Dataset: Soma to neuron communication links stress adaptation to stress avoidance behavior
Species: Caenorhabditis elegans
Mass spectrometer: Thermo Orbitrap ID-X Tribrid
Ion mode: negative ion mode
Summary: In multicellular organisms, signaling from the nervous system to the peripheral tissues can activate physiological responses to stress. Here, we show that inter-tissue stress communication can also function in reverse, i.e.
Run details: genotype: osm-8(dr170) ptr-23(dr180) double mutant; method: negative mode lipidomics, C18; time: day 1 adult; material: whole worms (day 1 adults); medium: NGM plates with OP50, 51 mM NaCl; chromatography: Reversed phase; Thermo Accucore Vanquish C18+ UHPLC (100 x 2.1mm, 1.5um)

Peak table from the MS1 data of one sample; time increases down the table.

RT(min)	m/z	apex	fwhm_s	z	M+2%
26.35	473.239	6.2e4	10	-	-
26.35	377.218	6.0e4	10	-	-
26.35	433.244	6.0e4	10	-	-
26.35	477.270	6.0e4	9	-	-
26.35	320.997	5.8e4	7	-	-
26.35	519.281	5.8e4	10	-	-
26.35	509.260	5.6e4	8	-	-
26.35	318.974	5.3e4	5	-	-
26.35	417.249	5.2e4	9	-	-
26.35	608.992	5.2e4	6	-	-
26.35	361.223	5.1e4	9	-	-
26.35	451.218	5.1e4	8	-	-
26.35	487.255	4.8e4	9	-	-
26.35	523.276	4.7e4	5	-	-
26.35	507.281	4.7e4	9	-	-
26.35	401.005	4.6e4	6	-	-
26.35	479.250	4.6e4	8	-	-
26.35	491.286	4.5e4	8	-	-
26.35	551.271	4.5e4	9	-	-
26.35	335.171	4.5e4	8	-	-
26.35	521.260	4.2e4	9	-	-
26.38	593.020	3.2e5	6	1	-
26.38	757.026	2.8e5	6	-	-
26.38	675.023	2.7e5	6	-	-
26.38	511.017	1.5e5	7	-	-
26.38	379.197	1.0e5	8	-	-
26.38	477.234	9.7e4	10	-	-
26.38	419.228	9.3e4	9	-	-
26.38	421.208	7.7e4	8	-	-
26.38	493.265	7.6e4	8	-	-
26.38	489.270	7.6e4	8	1	-
26.38	449.203	7.5e4	9	-	-
26.38	400.977	7.3e4	7	-	-
26.38	539.271	6.9e4	8	-	-
26.38	481.229	5.9e4	10	-	-
26.38	437.239	5.3e4	10	-	-
26.38	459.260	5.1e4	12	-	-
26.38	503.250	4.9e4	10	-	-
26.38	297.095	4.9e4	9	-	-
26.38	482.979	4.8e4	7	-	-
26.38	483.008	4.5e4	8	-	-
26.38	493.229	4.5e4	10	-	-
26.38	533.297	4.4e4	11	-	-
26.38	690.995	4.3e4	6	-	-
26.43	427.019	8.7e4	9	-	-
26.43	610.960	6.0e4	6	-	-
26.45	364.951	2.0e5	7	-	-
26.45	446.954	1.4e5	8	-	-
26.45	345.015	9.3e4	8	-	-
26.45	528.957	8.8e4	8	-	-
26.45	509.022	5.5e4	8	-	-
26.45	574.993	4.2e4	8	-	-
26.47	282.948	3.5e5	9	-	-
26.47	410.987	5.4e4	8	-	-
26.47	424.879	5.0e4	5	-	-
26.47	492.990	4.5e4	7	-	-
26.47	440.949	4.3e4	8	-	-
26.48	260.873	9.6e4	6	-	-
26.48	276.874	7.6e4	4	-	-
26.48	342.876	6.8e4	5	-	-
26.49	256.866	6.6e4	10	-	-
26.50	253.866	4.5e4	6	-	-
26.50	254.865	4.3e4	9	-	-
26.50	272.883	6.9e4	4	-	-
26.51	358.946	4.6e4	10	-	-
26.54	447.035	4.2e4	11	-	-
26.54	365.031	5.5e4	12	-	-
26.55	283.029	1.0e5	21	-	-
28.78	452.213	4.2e4	52	-	-
